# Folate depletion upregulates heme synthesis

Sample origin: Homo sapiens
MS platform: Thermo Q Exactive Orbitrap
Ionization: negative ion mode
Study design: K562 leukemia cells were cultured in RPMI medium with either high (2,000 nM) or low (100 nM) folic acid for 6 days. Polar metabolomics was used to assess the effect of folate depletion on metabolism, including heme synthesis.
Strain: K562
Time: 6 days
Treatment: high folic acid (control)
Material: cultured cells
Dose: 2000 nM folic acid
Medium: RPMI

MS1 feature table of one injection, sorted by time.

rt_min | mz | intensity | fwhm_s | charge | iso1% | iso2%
8.12 | 139.004 | 5.9e5 | 11 | - | - | -
8.12 | 153.019 | 5.8e5 | 13 | - | - | -
8.12 | 362.073 | 2.8e5 | 14 | - | - | -
8.12 | 170.046 | 1.6e5 | 11 | - | - | -
8.12 | 359.071 | 1.6e5 | 10 | - | - | -
8.12 | 335.043 | 1.0e5 | 15 | - | - | -
8.12 | 508.092 | 1.0e5 | 10 | - | - | -
8.12 | 212.056 | 9.7e4 | 11 | - | - | -
8.12 | 282.025 | 8.2e4 | 13 | - | - | -
8.12 | 243.014 | 8.0e4 | 11 | - | - | -
8.15 | 319.030 | 4.6e5 | 15 | - | - | -
8.15 | 308.067 | 3.1e5 | 9 | - | - | -
8.15 | 362.036 | 2.7e5 | 16 | - | - | -
8.15 | 378.098 | 2.7e5 | 9 | - | - | -
8.15 | 315.036 | 2.2e5 | 5 | - | - | -
8.15 | 312.036 | 1.8e5 | 6 | - | - | -
8.15 | 256.046 | 1.2e5 | 4 | - | - | -
8.15 | 279.091 | 9.6e4 | 9 | - | - | -
8.15 | 231.051 | 9.5e4 | 14 | - | - | -
8.15 | 666.112 | 9.0e4 | 6 | - | - | -
8.15 | 279.000 | 8.8e4 | 6 | - | - | -
8.15 | 294.082 | 8.7e4 | 4 | - | - | -
8.19 | 190.987 | 7.0e5 | 11 | - | - | -
8.19 | 309.014 | 6.2e5 | 16 | 1 | 14 | -
8.19 | 278.072 | 4.2e5 | 4 | - | - | -
8.19 | 487.113 | 3.1e5 | 6 | 1 | 10 | -
8.19 | 273.025 | 1.5e5 | 22 | - | - | -
8.19 | 489.102 | 1.5e5 | 6 | - | - | -
8.19 | 311.169 | 1.4e5 | 6 | - | - | -
8.22 | 279.028 | 3.2e5 | 13 | - | - | -
8.22 | 244.009 | 2.7e5 | 8 | - | - | -
8.22 | 323.060 | 2.6e5 | 9 | - | - | -
8.26 | 248.041 | 7.0e5 | 13 | - | - | -
8.26 | 451.068 | 6.9e5 | 11 | - | - | -
8.26 | 245.030 | 5.8e5 | 12 | - | - | -
8.26 | 117.016 | 4.5e5 | 9 | - | - | -
8.26 | 269.030 | 3.9e5 | 15 | - | - | -
8.26 | 494.096 | 3.8e5 | 6 | - | - | -
8.26 | 453.031 | 3.5e5 | 9 | - | - | -
8.28 | 605.034 | 8.6e4 | 11 | - | - | -
8.29 | 429.074 | 6.8e5 | 10 | 1 | 11 | -
8.29 | 279.073 | 5.5e5 | 33 | - | - | -
8.29 | 603.070 | 5.4e5 | 13 | 1 | 9 | -
8.29 | 99.009 | 5.3e5 | 17 | - | - | -
8.29 | 72.993 | 4.5e5 | 13 | - | - | -
8.29 | 348.057 | 4.3e5 | 12 | - | - | -
8.29 | 255.233 | 3.7e5 | 11 | - | - | -
8.29 | 346.117 | 3.4e5 | 6 | - | - | -
8.29 | 392.002 | 3.1e5 | 11 | - | - | -
8.33 | 309.023 | 8.5e5 | 11 | - | - | -
8.33 | 358.042 | 6.1e5 | 13 | - | - | -
8.33 | 135.064 | 5.9e5 | 9 | - | - | -
8.33 | 279.023 | 3.5e5 | 7 | - | - | -
8.33 | 289.020 | 3.5e5 | 6 | - | - | -
8.33 | 260.041 | 3.4e5 | 6 | - | - | -
8.33 | 278.930 | 2.4e5 | 11 | - | - | -
8.35 | 279.066 | 4.4e5 | 35 | - | - | -
8.35 | 572.080 | 9.4e4 | 11 | - | - | -
8.37 | 144.030 | 6.0e5 | 9 | - | - | -
8.37 | 278.041 | 5.1e5 | 6 | - | - | -
8.37 | 279.177 | 4.5e5 | 11 | - | - | -
8.37 | 452.071 | 2.0e5 | 6 | - | - | -
8.37 | 371.062 | 1.9e5 | 6 | - | - | -
8.37 | 278.180 | 1.8e5 | 6 | - | - | -
8.40 | 437.073 | 1.6e5 | 4 | - | - | -
8.40 | 282.025 | 1.1e5 | 4 | - | - | -
8.42 | 238.072 | 1.9e5 | 11 | - | - | -
8.42 | 270.025 | 1.5e5 | 15 | - | - | -
8.44 | 194.985 | 5.0e5 | 6 | - | - | -
8.44 | 344.990 | 2.6e5 | 11 | - | - | -
8.44 | 330.066 | 2.6e5 | 7 | - | - | -
8.44 | 279.082 | 1.7e5 | 17 | - | - | -
8.44 | 609.087 | 1.6e5 | 20 | - | - | -
8.44 | 100.040 | 1.5e5 | 15 | - | - | -
8.44 | 392.997 | 1.4e5 | 9 | - | - | -
8.44 | 422.088 | 8.5e4 | 13 | - | - | -
8.47 | 316.067 | 6.3e5 | 14 | 1 | 5 | -
8.47 | 278.072 | 3.4e5 | 17 | - | - | -
8.47 | 278.044 | 2.7e5 | 5 | - | - | -
8.47 | 262.037 | 2.3e5 | 11 | - | - | -
8.47 | 308.067 | 2.0e5 | 9 | - | - | -
8.47 | 279.105 | 1.7e5 | 5 | - | - | -
8.47 | 244.930 | 1.7e5 | 11 | - | - | -
8.47 | 310.068 | 1.5e5 | 13 | - | - | -
8.47 | 287.038 | 1.1e5 | 6 | - | - | -
8.47 | 278.999 | 1.1e5 | 17 | - | - | -
8.47 | 246.062 | 1.1e5 | 6 | - | - | -
8.47 | 333.046 | 1.1e5 | 6 | - | - | -
8.47 | 375.115 | 1.1e5 | 6 | - | - | -
8.47 | 285.073 | 9.4e4 | 6 | - | - | -
8.47 | 242.067 | 7.9e4 | 6 | - | - | -
8.49 | 278.077 | 1.4e5 | 16 | - | - | -
8.49 | 229.046 | 1.3e5 | 11 | - | - | -
8.51 | 217.035 | 6.9e5 | 15 | - | - | -
8.51 | 318.047 | 6.0e5 | 19 | 1 | 19 | -
8.51 | 130.015 | 4.4e5 | 17 | - | - | -
8.51 | 192.051 | 4.4e5 | 11 | - | - | -
8.51 | 135.011 | 4.0e5 | 11 | - | - | -
8.51 | 260.041 | 3.6e5 | 18 | - | - | -
8.51 | 210.040 | 3.5e5 | 9 | - | - | -
